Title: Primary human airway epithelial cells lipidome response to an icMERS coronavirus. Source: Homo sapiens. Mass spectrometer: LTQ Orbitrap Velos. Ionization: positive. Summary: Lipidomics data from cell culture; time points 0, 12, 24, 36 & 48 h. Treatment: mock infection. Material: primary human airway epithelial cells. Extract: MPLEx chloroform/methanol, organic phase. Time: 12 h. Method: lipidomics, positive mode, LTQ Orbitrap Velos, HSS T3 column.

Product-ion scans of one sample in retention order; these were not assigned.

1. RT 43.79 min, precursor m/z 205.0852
Strong, > 20 %: [147.0574 / 149.0141 / 163.0968 / 164.0885 / 187.1330 / 188.1907]
Weak, ≤ 20 %: [95.1236 / 109.1119 / 130.0002 / 133.0581 / 144.0865 / 159.1885 / 171.1455 / 190.1570]

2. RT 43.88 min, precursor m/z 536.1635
Strong, > 20 %: [149.0444 / 281.0501 / 299.0606 / 344.9753 / 415.0349]
Weak, ≤ 20 %: [167.0548 / 221.0836 / 223.0628 / 225.0420 / 239.0940 / 326.9649 / 341.0165 / 355.0686 / 359.0272 / 503.1057]

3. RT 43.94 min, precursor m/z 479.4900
Strong, > 20 %: [140.1051 / 461.4047]
Weak, ≤ 20 %: [141.0333 / 405.4911 / 419.1844 / 421.2841 / 423.4258 / 434.4204 / 443.6508 / 462.4719]

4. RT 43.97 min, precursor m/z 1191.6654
Strong, > 20 %: [261.0272 / 279.0378 / 542.2984 / 900.5773]
Weak, ≤ 20 %: [158.9958 / 170.9961 / 291.0376 / 321.0484 / 380.2461 / 392.2472 / 394.2609 / 440.2675 / 482.2778 / 534.1148 / 654.1620 / 1147.6689 / 1191.6740]

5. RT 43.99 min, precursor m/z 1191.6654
Strong, > 20 %: [542.4389 / 900.6986 / 1173.7925]
Weak, ≤ 20 %: [261.0118 / 380.3022 / 644.4548 / 662.4413 / 762.6528 / 780.6799 / 882.7544 / 901.8524]

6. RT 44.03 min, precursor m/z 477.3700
Strong, > 20 %: [459.3528 / 460.3379 / 477.3710]
Weak, ≤ 20 %: [225.1871 / 283.1517 / 319.3248 / 329.1096 / 357.1788 / 393.2047 / 403.4389 / 416.3363 / 417.2826 / 418.0482 / 419.3249 / 420.2392 / 421.3557 / 431.2617 / 442.4098]

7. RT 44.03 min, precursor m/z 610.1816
Strong, > 20 %: [221.0836 / 285.0086 / 299.0606 / 355.0688]
Weak, ≤ 20 %: [149.0444 / 167.0548 / 225.0426 / 239.0941 / 281.0501 / 344.9752 / 373.0789 / 400.9833 / 415.0343 / 418.9937]

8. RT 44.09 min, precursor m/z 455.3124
Strong, > 20 %: [315.2429 / 371.2243 / 395.2648 / 413.4003 / 437.4756 / 438.3611]
Weak, ≤ 20 %: [245.1613 / 323.2575 / 329.2218 / 370.0810 / 381.4419 / 396.2856 / 397.3240 / 411.7861 / 414.2122 / 419.1743 / 423.3907 / 436.8045]

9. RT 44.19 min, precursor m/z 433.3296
Strong, > 20 %: [85.0474 / 99.0731 / 127.0925 / 141.0883 / 275.1311 / 289.0896 / 293.1432 / 307.2330 / 415.4387]
Weak, ≤ 20 %: [149.0062 / 261.2474 / 274.0449 / 321.0008 / 322.9706 / 349.3795 / 377.3505 / 397.3654 / 416.3716]

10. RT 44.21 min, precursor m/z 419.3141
Strong, > 20 %: [127.1009 / 148.9899 / 275.1328]
Weak, ≤ 20 %: [71.0947 / 85.1102 / 293.1649 / 401.3920]

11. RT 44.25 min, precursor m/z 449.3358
Strong, > 20 %: [391.3297 / 431.3758 / 433.1412]
Weak, ≤ 20 %: [123.1396 / 255.2559 / 263.2122 / 267.1887 / 295.2516 / 309.1457 / 335.3734 / 361.3335 / 364.0539 / 389.2718 / 390.0910 / 393.3750 / 407.1999 / 413.4590 / 432.2106]

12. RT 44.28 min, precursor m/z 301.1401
Strong, > 20 %: [240.2330 / 241.1022 / 242.2207 / 244.0578 / 282.3313 / 283.1533 / 284.0900]
Weak, ≤ 20 %: [86.0737 / 137.0069 / 147.1707 / 161.7963 / 169.0364 / 196.1874 / 201.1928 / 215.1006 / 217.1798 / 245.0825 / 259.2439]

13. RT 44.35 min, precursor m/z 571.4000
Strong, > 20 %: [368.3792 / 369.3842 / 370.4002 / 371.3608 / 553.6228 / 554.4663 / 562.6422]
Weak, ≤ 20 %: [372.3344 / 436.8857 / 451.2545 / 486.0461 / 487.1098 / 497.3857 / 511.4531 / 513.4108 / 535.4634 / 542.3796 / 552.7519]

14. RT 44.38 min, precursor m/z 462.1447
Strong, > 20 %: [95.0844 / 106.9561 / 125.0219 / 128.9539 / 149.0456 / 149.0609 / 156.9375 / 180.0026 / 217.1942 / 225.0428 / 245.9393 / 255.0921 / 341.0125 / 359.0275 / 413.9917 / 451.4429 / 451.5105 / 454.4439]

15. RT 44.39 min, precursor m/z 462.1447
Strong, > 20 %: [445.1718]
Weak, ≤ 20 %: [377.1289 / 402.2962 / 417.9802 / 443.4646 / 444.4973]

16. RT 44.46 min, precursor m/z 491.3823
Strong, > 20 %: [431.4350 / 433.3687 / 473.5181 / 474.3352 / 483.2019]
Weak, ≤ 20 %: [178.8795 / 371.2103 / 373.7767 / 391.3792 / 401.2749 / 403.0717 / 406.2763 / 407.1116 / 417.4623 / 419.3483 / 443.7165 / 455.3912 / 463.4995]

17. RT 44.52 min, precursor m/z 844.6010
Strong, > 20 %: [659.6723 / 826.7151]
Weak, ≤ 20 %: [283.0680 / 303.0155 / 482.3015 / 483.4560 / 484.3006 / 502.6044 / 520.7017 / 584.6289 / 690.7982 / 725.6453 / 730.6263 / 759.3342 / 760.0846 / 787.0115 / 810.6702 / 827.6124]

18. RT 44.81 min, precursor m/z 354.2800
Strong, > 20 %: [103.0930 / 175.1278 / 337.3047]
Weak, ≤ 20 %: [267.1368 / 294.3569 / 295.3536 / 319.3615]

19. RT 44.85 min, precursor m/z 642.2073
Strong, > 20 %: [280.0901 / 355.0688 / 363.3089 / 371.1550 / 445.2243 / 593.1111 / 607.2289 / 624.5965 / 625.5535]
Weak, ≤ 20 %: [182.2305 / 206.9308 / 222.9870 / 280.9295 / 525.2312 / 577.1172 / 582.6188 / 591.4907 / 623.8362]

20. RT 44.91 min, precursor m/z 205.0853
Strong, > 20 %: [147.0043 / 149.0427 / 163.1915 / 188.1974]
Weak, ≤ 20 %: [95.1133 / 105.1028 / 144.0488 / 145.1168 / 148.0695 / 161.2070 / 163.9683 / 176.1350]

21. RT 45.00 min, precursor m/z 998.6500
Strong, > 20 %: [858.5100 / 878.8367 / 911.6316 / 913.6094 / 980.6139]
Weak, ≤ 20 %: [264.1974 / 510.5422 / 582.3798 / 618.9189 / 629.3042 / 668.3743 / 730.5337 / 764.5946 / 774.7548 / 842.6111 / 964.9542 / 967.1510 / 981.7709]

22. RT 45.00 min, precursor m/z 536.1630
Strong, > 20 %: [149.0445 / 167.0550 / 281.0504 / 299.0609 / 344.9756 / 415.0354]
Weak, ≤ 20 %: [221.0838 / 223.0629 / 225.0423 / 239.0945 / 326.9647 / 341.0165 / 359.0276]

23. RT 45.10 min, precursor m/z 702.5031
Strong, > 20 %: [184.0284]
Weak, ≤ 20 %: [339.3091 / 364.3538 / 503.3608 / 616.8308 / 684.5524 / 685.5389]

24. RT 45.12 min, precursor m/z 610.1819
Strong, > 20 %: [221.0838 / 285.0088 / 299.0609 / 355.0691]
Weak, ≤ 20 %: [149.0445 / 167.0550 / 225.0421 / 239.0943 / 281.0504 / 344.9759 / 373.0797 / 400.9833 / 415.0353 / 418.9940 / 489.0530]

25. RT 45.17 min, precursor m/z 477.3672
Strong, > 20 %: [419.4409 / 459.3364 / 460.2954]
Weak, ≤ 20 %: [275.1670 / 309.3163 / 333.2805 / 357.1514 / 365.3862 / 389.3266 / 391.3864 / 403.2873 / 417.2536 / 418.1980 / 420.4333 / 421.3908 / 441.3964 / 461.9810 / 468.9434]

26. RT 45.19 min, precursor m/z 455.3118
Strong, > 20 %: [315.2596 / 371.1827 / 395.1692 / 397.2707 / 437.3798 / 438.4409 / 447.0201]
Weak, ≤ 20 %: [239.2365 / 245.1544 / 329.2418 / 339.2199 / 370.1167 / 373.0854 / 398.1437 / 399.4037 / 411.3034 / 413.3366 / 436.4505]

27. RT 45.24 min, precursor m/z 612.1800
Strong, > 20 %: [149.0443 / 221.0837 / 239.0939 / 285.0087 / 287.0054 / 299.0609 / 355.0687 / 356.0693 / 357.0664]
Weak, ≤ 20 %: [167.0546 / 222.0837 / 223.0804 / 283.0473 / 286.0095 / 301.0579 / 402.9817 / 417.0334 / 420.9906]

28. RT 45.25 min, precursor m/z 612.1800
Strong, > 20 %: [355.0861 / 356.0878 / 357.0775]
Weak, ≤ 20 %: [221.0441 / 223.0734 / 269.0837 / 281.1237 / 282.1615 / 283.1245 / 371.1826 / 372.3626 / 373.2031 / 417.2346 / 527.3204 / 579.1989 / 593.4688 / 594.5398 / 595.3757]

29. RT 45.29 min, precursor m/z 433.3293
Strong, > 20 %: [85.0674 / 127.0653 / 141.0636 / 275.1757 / 289.1086 / 293.1458 / 307.2154]
Weak, ≤ 20 %: [99.0639 / 149.0028 / 195.0589 / 321.0494 / 322.9548 / 345.2180 / 349.1288 / 373.3192 / 375.3301 / 415.4135 / 416.3864]

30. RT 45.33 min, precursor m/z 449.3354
Strong, > 20 %: [431.3930]
Weak, ≤ 20 %: [97.1137 / 123.1574 / 137.1086 / 151.1016 / 165.1490 / 279.8982 / 321.3837 / 323.3502 / 349.2734 / 389.4365 / 391.4748 / 393.3582 / 403.3251 / 405.3713 / 413.3902 / 432.2401 / 433.1945]

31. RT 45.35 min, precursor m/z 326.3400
Strong, > 20 %: [326.3409]
Weak, ≤ 20 %: [74.0311 / 123.1303 / 132.0649 / 248.3142 / 249.1288 / 250.1458 / 251.0110 / 252.2183 / 266.2400 / 267.0283 / 268.2039 / 270.2219 / 282.1448 / 284.1547 / 298.2933 / 308.3375 / 309.2594]

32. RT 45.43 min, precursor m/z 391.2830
Strong, > 20 %: [113.0921 / 148.9907 / 260.9843 / 279.1368]
Weak, ≤ 20 %: [71.0803 / 166.9954 / 251.1549 / 373.4318]

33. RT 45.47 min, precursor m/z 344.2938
Strong, > 20 %: [254.3151 / 326.1489 / 327.2243]
Weak, ≤ 20 %: [170.1039 / 223.1468 / 227.0929 / 240.1868 / 241.2511 / 243.0013 / 255.2820 / 259.0841 / 279.0378 / 284.1184 / 285.0103 / 297.2840 / 317.0848 / 328.2224 / 329.3896]

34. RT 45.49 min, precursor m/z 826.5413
Strong, > 20 %: [184.0904 / 641.6635 / 739.7488 / 741.3683 / 742.2058 / 767.5659 / 770.7677 / 808.4288]
Weak, ≤ 20 %: [463.2758 / 570.2964 / 710.6110 / 725.6262 / 768.5835 / 782.4733 / 790.6407 / 798.7430 / 809.1396 / 818.3840]

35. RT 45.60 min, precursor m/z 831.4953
Strong, > 20 %: [283.0103 / 549.6392 / 571.5544]
Weak, ≤ 20 %: [265.0774 / 589.6177 / 813.6080]

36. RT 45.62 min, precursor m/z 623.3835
Strong, > 20 %: [455.1965 / 511.2593]
Weak, ≤ 20 %: [399.1343 / 567.3218]

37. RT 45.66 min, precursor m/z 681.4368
Strong, > 20 %: [551.5573 / 569.5394 / 596.2164 / 597.2698 / 605.6665 / 607.4594 / 621.3575 / 623.4778 / 625.3898 / 652.1271 / 662.5867 / 663.5915 / 664.4619]
Weak, ≤ 20 %: [227.2650 / 267.0650 / 423.3322 / 535.4407 / 649.5870]

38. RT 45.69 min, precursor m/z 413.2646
Strong, > 20 %: [301.2049 / 353.3557 / 394.7896 / 395.4700]
Weak, ≤ 20 %: [129.0255 / 171.1035 / 255.1500 / 295.2012 / 302.2742 / 313.3481 / 323.3982 / 327.9341 / 329.1864 / 352.4193 / 355.2021 / 369.2995 / 377.1082 / 396.4237]

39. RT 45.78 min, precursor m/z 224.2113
Strong, > 20 %: [110.0909 / 124.1271 / 138.1090 / 152.1525 / 164.1345 / 167.1599]
Weak, ≤ 20 %: [125.1611 / 140.1601 / 141.1604 / 153.0826 / 165.1592 / 166.0498 / 178.1034 / 182.1637 / 191.2180 / 206.2598 / 207.1176 / 207.9997]

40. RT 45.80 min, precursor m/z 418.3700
Strong, > 20 %: [123.1635 / 149.1762 / 315.3745 / 333.1345 / 358.1715 / 382.3334 / 383.3484 / 401.3380 / 402.0693]
Weak, ≤ 20 %: [140.1575 / 194.2310 / 224.2719 / 245.2723 / 293.3297 / 343.3434 / 360.1899 / 362.2361 / 375.1662]

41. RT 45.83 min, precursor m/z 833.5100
Strong, > 20 %: [282.9467 / 284.0189 / 285.0285 / 551.5867 / 573.6580]
Weak, ≤ 20 %: [355.0515 / 356.1072 / 549.7545 / 550.6733 / 571.5284 / 572.6311 / 648.5088 / 721.6893 / 746.6204 / 748.6469 / 774.6704 / 815.5154 / 816.4218]

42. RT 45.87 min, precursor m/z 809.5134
Strong, > 20 %: [626.6570 / 724.4906 / 749.6058 / 750.6930]
Weak, ≤ 20 %: [184.0671 / 445.0659 / 455.3777 / 481.2063 / 484.2973 / 668.6500 / 725.1769 / 735.5970 / 747.2023 / 751.9309 / 765.4640 / 780.0731 / 791.7157 / 792.6913]

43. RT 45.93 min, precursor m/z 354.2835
Strong, > 20 %: [103.0735 / 175.1027 / 337.3174]
Weak, ≤ 20 %: [284.3289 / 285.3192 / 286.3313 / 336.6621]

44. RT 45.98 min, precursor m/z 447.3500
Strong, > 20 %: [85.0797 / 141.0487 / 289.1541 / 307.1526 / 429.3910 / 431.0953]
Weak, ≤ 20 %: [111.0532 / 148.9939 / 167.0323 / 343.0865 / 363.3215 / 387.0898 / 389.2748 / 390.1060 / 405.1540 / 411.4294 / 430.1879 / 431.8044]

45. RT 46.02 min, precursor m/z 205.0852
Strong, > 20 %: [149.1037 / 163.0108 / 164.0968 / 188.1904]
Weak, ≤ 20 %: [74.0676 / 101.0986 / 104.0866 / 107.9881 / 116.0620 / 119.0672 / 121.0938 / 145.1400 / 146.8657 / 161.2104 / 177.1518 / 185.2140 / 187.1374 / 201.1860]

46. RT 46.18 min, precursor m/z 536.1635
Strong, > 20 %: [149.0444 / 167.0549 / 281.0502 / 299.0607 / 344.9753]
Weak, ≤ 20 %: [221.0836 / 223.0628 / 225.0421 / 239.0942 / 326.9644 / 341.0166 / 355.0688 / 359.0273 / 415.0349]

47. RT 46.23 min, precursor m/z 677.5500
Strong, > 20 %: [184.0729 / 185.0766]
Weak, ≤ 20 %: [124.9995 / 186.0772]

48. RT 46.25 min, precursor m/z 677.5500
Strong, > 20 %: [184.0442 / 185.0121]
Weak, ≤ 20 %: [186.0399 / 658.6451 / 659.6486]

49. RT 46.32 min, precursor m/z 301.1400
Strong, > 20 %: [218.1398 / 227.2661 / 266.2265 / 283.2091]
Weak, ≤ 20 %: [125.1683 / 137.1811 / 155.1257 / 204.2560 / 216.1390 / 217.1086 / 221.1365 / 239.0876 / 241.2000 / 253.9040 / 257.0451 / 259.2022 / 270.2655 / 284.1847]

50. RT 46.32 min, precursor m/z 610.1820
Strong, > 20 %: [149.0444 / 221.0836 / 239.0941 / 281.0501 / 285.0086 / 299.0605 / 355.0688]
Weak, ≤ 20 %: [91.0572 / 167.0549 / 225.0422 / 266.9970 / 268.9775 / 339.0368 / 344.9749 / 359.0284 / 400.9831 / 415.0350 / 418.9937]

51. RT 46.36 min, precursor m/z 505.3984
Strong, > 20 %: [487.4447 / 496.8903]
Weak, ≤ 20 %: [281.2640 / 283.1942 / 355.2462 / 357.4023 / 375.4019 / 416.3293 / 431.4913 / 442.6850 / 445.5116 / 447.4789 / 448.7453 / 459.7454 / 461.3048 / 464.1842 / 469.4575 / 488.4498]

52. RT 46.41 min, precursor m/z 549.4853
Strong, > 20 %: [493.3630]
Weak, ≤ 20 %: [135.1466 / 237.3012 / 239.2598 / 265.2388 / 437.2568 / 475.5131 / 494.3877 / 531.5483 / 532.4055 / 540.9637]

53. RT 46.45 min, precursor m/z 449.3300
Strong, > 20 %: [431.3765]
Weak, ≤ 20 %: [85.1178 / 109.1475 / 123.0848 / 141.1763 / 142.0892 / 151.1247 / 193.1877 / 290.1903 / 291.2314 / 307.3350 / 308.2721 / 309.3010 / 329.2692 / 389.3557 / 405.3338 / 413.4726 / 433.2669]

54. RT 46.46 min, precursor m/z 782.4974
Strong, > 20 %: [146.9814 / 514.4578 / 638.4500]
Weak, ≤ 20 %: [184.0729 / 474.4652 / 492.4753]

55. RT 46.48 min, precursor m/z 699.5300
Strong, > 20 %: [515.4614 / 516.4648 / 639.4539 / 640.4568]
Weak, ≤ 20 %: [146.9814 / 494.4814 / 514.4579 / 579.5251 / 638.4460 / 699.5309]

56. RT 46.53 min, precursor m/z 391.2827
Strong, > 20 %: [113.0824 / 148.9776 / 167.0031 / 279.1148]
Weak, ≤ 20 %: [71.0781 / 251.0528 / 261.1078 / 279.8409 / 373.3980]

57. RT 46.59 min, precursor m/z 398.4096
Strong, > 20 %: [199.1808 / 299.2090 / 380.4143 / 381.4102]
Weak, ≤ 20 %: [128.0571 / 274.2804 / 286.3381 / 297.2124 / 323.1776 / 338.3624 / 339.2801 / 340.1297 / 341.3564 / 342.0249 / 356.4034 / 363.4133 / 366.4207 / 390.2157]

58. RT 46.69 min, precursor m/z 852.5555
Strong, > 20 %: [287.0062 / 834.6453]
Weak, ≤ 20 %: [588.5845 / 590.4327 / 597.4515 / 667.6124 / 699.6145 / 700.6790 / 765.6608 / 767.2181 / 768.0212 / 776.7687 / 789.6003 / 792.6226 / 793.8115 / 794.4927 / 835.6346 / 841.2281]

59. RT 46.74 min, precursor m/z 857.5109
Strong, > 20 %: [282.9648 / 575.5453 / 597.5442]
Weak, ≤ 20 %: [283.7130 / 615.5508]

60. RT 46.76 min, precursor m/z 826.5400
Strong, > 20 %: [184.0121 / 380.3500 / 470.2048 / 685.8147 / 725.6730 / 741.8280 / 767.6599 / 768.6957 / 808.6857]
Weak, ≤ 20 %: [228.1361 / 255.2709 / 641.6484 / 697.4747 / 699.5614 / 739.6741 / 766.6962 / 782.8809 / 805.0645]

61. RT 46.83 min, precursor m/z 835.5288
Strong, > 20 %: [356.0742 / 479.3595 / 481.3243 / 748.4340 / 750.6189 / 776.5964 / 817.5004]
Weak, ≤ 20 %: [357.1882 / 497.3276 / 507.9146 / 575.6732 / 700.6945 / 753.8914 / 761.5565 / 762.6099 / 775.2661 / 777.6411 / 818.4628]

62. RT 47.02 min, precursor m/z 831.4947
Strong, > 20 %: [283.0413 / 549.5437 / 571.5690]
Weak, ≤ 20 %: [589.6206]

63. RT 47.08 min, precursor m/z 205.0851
Strong, > 20 %: [104.1306 / 149.1371 / 163.0471]
Weak, ≤ 20 %: [117.1092 / 130.1071 / 135.1039 / 141.1344 / 143.0843 / 147.0690 / 148.1647 / 161.9210 / 163.9744 / 176.2235 / 187.1465]

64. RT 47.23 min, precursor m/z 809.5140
Strong, > 20 %: [724.6556 / 750.5514 / 751.4292 / 791.6670]
Weak, ≤ 20 %: [184.0640 / 461.3795 / 471.5046 / 479.3136 / 626.7311 / 655.9678 / 668.7151 / 698.4855 / 733.4460 / 749.2856 / 763.8593 / 766.9755 / 775.7441 / 779.6307]

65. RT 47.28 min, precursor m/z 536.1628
Strong, > 20 %: [149.0444 / 281.0501 / 299.0607 / 344.9753 / 415.0349]
Weak, ≤ 20 %: [167.0549 / 221.0836 / 223.0629 / 225.0421 / 239.0944 / 326.9648 / 341.0163 / 355.0700 / 359.0273 / 503.1059]

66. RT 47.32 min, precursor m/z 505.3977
Strong, > 20 %: [445.3799 / 487.5290 / 488.3871 / 497.2050]
Weak, ≤ 20 %: [221.2369 / 282.9951 / 402.4830 / 403.3275 / 404.4198 / 417.3965 / 419.4733 / 429.3389 / 447.2726 / 448.5379 / 449.4812 / 459.3945 / 470.4376 / 477.5497]

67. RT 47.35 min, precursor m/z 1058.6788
Strong, > 20 %: [572.6447 / 734.6456 / 896.7444 / 973.6204]
Weak, ≤ 20 %: [554.7489 / 721.4728 / 845.4894 / 858.5594 / 879.1346 / 880.6891 / 896.0625 / 918.7362 / 938.6249 / 982.6958 / 995.5674 / 998.5730 / 1040.9613 / 1042.4370]

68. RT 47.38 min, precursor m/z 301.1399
Strong, > 20 %: [301.1402]
Weak, ≤ 20 %: [106.9040 / 130.9886 / 140.1424 / 143.8284 / 163.1786 / 212.0300 / 232.0778 / 240.2313 / 259.1689 / 282.3151]

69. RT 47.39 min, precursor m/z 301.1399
Strong, > 20 %: [218.2045 / 240.2905 / 241.2280 / 245.1804 / 283.2445 / 284.1181]
Weak, ≤ 20 %: [101.1284 / 140.1605 / 175.1777 / 186.1316 / 191.1524 / 199.1617 / 207.2217 / 213.0746 / 229.2790 / 259.2271 / 267.2809 / 279.8337]

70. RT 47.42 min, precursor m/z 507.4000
Strong, > 20 %: [489.5435]
Weak, ≤ 20 %: [225.0862 / 241.1087 / 253.1047 / 359.4013 / 395.3293 / 422.1999 / 423.2411 / 447.4363 / 448.5251 / 449.4276 / 451.4566 / 463.4462 / 465.3018 / 472.4554 / 477.4008 / 490.4918 / 495.4200]

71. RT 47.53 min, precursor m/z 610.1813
Strong, > 20 %: [221.0837 / 285.0087 / 299.0608 / 355.0689]
Weak, ≤ 20 %: [149.0444 / 167.0549 / 225.0421 / 239.0943 / 281.0501 / 344.9755 / 373.0802 / 400.9831 / 415.0353 / 418.9939]

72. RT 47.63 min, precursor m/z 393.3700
Strong, > 20 %: [95.0854 / 97.1010 / 109.1009 / 111.1166 / 113.0592 / 123.1164 / 137.0955 / 137.1321 / 151.1478 / 165.1632 / 179.1788 / 183.1374 / 375.3601 / 393.3744]
Weak, ≤ 20 %: [150.0262 / 165.1271 / 179.1429 / 249.2206]

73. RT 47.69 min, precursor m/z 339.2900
Strong, > 20 %: [95.1162 / 135.1411 / 247.2346 / 265.2282 / 303.3717 / 321.2666 / 322.3262]
Weak, ≤ 20 %: [97.1022 / 109.1248 / 111.0910 / 121.1121 / 123.0496 / 149.1880 / 151.1364 / 165.1359 / 177.2045 / 181.1357 / 279.2431]

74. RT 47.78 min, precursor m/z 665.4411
Strong, > 20 %: [540.6331 / 541.5735 / 605.5303 / 607.4400 / 609.5563 / 630.6190 / 647.4580 / 648.6325]
Weak, ≤ 20 %: [347.3367 / 387.3000 / 471.4007 / 535.5642 / 551.6277 / 580.4410 / 591.6879 / 606.3197 / 608.2554 / 656.6724]
